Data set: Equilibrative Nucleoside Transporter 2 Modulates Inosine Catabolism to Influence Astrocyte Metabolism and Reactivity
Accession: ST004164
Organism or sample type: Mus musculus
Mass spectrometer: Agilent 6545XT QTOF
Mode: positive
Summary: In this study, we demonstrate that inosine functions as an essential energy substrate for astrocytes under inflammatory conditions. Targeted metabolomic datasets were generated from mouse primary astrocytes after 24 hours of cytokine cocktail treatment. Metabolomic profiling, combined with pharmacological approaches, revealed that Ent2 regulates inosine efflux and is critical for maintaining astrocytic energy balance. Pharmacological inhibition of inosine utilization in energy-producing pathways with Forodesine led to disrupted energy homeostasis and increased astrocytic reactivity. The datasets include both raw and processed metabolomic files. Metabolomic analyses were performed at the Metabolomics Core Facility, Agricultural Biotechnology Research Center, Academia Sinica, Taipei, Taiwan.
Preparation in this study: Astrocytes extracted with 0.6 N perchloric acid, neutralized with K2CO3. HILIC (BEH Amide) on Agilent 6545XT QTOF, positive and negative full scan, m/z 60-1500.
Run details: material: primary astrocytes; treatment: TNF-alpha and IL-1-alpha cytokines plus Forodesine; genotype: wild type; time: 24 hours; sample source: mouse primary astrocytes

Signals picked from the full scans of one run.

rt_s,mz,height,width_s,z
7,143.117,3.1e2,4,-
7,288.288,2.5e2,3,-
8,109.064,3.8e2,7,-
8,153.091,3.4e2,5,-
10,288.288,3.6e2,7,-
11,85.065,2.6e2,4,-
12,118.122,3.2e2,2,-
13,78.956,3.0e2,8,-
13,82.065,4.3e2,3,-
15,109.101,3.2e2,3,-
18,169.086,3.8e2,39,-
19,139.050,2.8e2,5,-
20,153.138,3.8e2,37,-
20,143.117,3.3e2,6,-
20,55.054,2.7e2,4,-
21,195.121,2.9e2,7,-
22,183.101,3.2e2,4,-
22,112.076,2.9e2,4,-
23,119.087,2.7e2,7,-
23,266.864,4.2e2,29,-
25,288.288,2.8e2,6,-
26,117.110,3.1e2,5,-
28,157.975,3.4e2,8,-
28,181.123,3.0e2,7,-
29,139.094,3.3e2,19,-
29,143.117,3.0e2,3,-
31,95.060,2.8e2,5,-
32,55.054,2.8e2,2,-
33,157.086,3.7e2,6,-
33,125.071,4.0e2,29,-
34,118.122,3.4e2,2,-
34,251.981,2.5e2,3,-
34,290.883,4.3e2,22,-
36,85.065,3.1e2,5,-
37,195.137,2.5e2,3,-
39,139.051,3.2e2,10,-
39,107.086,2.7e2,3,-
40,79.054,3.0e2,3,-
41,195.122,3.4e2,8,-
41,70.065,2.9e2,6,-
42,153.091,3.4e2,3,-
42,241.002,4.2e2,40,-
43,124.076,4.1e2,8,-
45,139.095,2.8e2,5,-
45,123.116,2.8e2,7,-
46,290.882,3.9e2,6,-
46,153.091,3.1e2,3,-
49,752.402,1.1e3,2,1
49,628.191,9.7e2,3,1
49,702.211,4.4e2,2,-
49,727.382,1.0e3,2,-
49,167.055,1.0e3,3,-
49,646.370,9.8e2,2,-
49,445.118,8.4e2,3,-
49,399.346,4.4e2,9,-
50,502.315,1.5e3,2,-
50,485.288,1.3e3,2,-
50,281.050,1.1e3,3,-
50,207.031,1.1e3,3,-
50,97.065,1.0e3,18,-
50,313.273,1.0e3,2,-
50,352.320,9.5e2,2,-
50,480.156,7.5e2,3,-
50,355.069,6.3e2,2,-
50,228.195,6.3e2,8,-
50,149.045,6.3e2,3,-
50,389.110,6.2e2,2,-
50,109.101,5.8e2,4,-
50,669.328,5.7e2,2,-
50,263.127,3.9e2,3,-
51,91.054,1.5e3,3,-
51,113.060,9.9e2,3,-
51,107.086,9.8e2,3,-
51,397.200,9.5e2,3,-
51,392.253,8.8e2,2,-
51,253.996,7.3e2,13,-
51,485.963,1.2e3,8,-
51,251.999,1.0e3,11,-
51,295.117,9.9e2,3,-
51,719.927,9.8e2,10,-
51,840.905,8.7e2,7,-
51,955.890,6.7e2,7,-
51,606.940,5.7e2,7,-
51,602.946,5.4e2,8,-
51,576.409,4.6e2,2,-
51,316.320,4.0e2,2,-
51,129.054,3.9e2,2,-
51,512.414,3.5e2,2,-
51,468.389,3.4e2,2,-
52,487.961,1.5e3,11,-
52,489.957,8.5e2,8,-
52,372.976,8.3e2,10,-
52,725.919,8.1e2,7,-
52,959.884,5.1e2,8,-
52,142.122,3.7e2,5,-
52,1074.869,7.0e2,6,-
52,1193.848,3.0e2,4,-
53,138.127,3.4e2,3,-
53,122.097,2.5e2,3,-
54,604.943,8.7e2,7,-
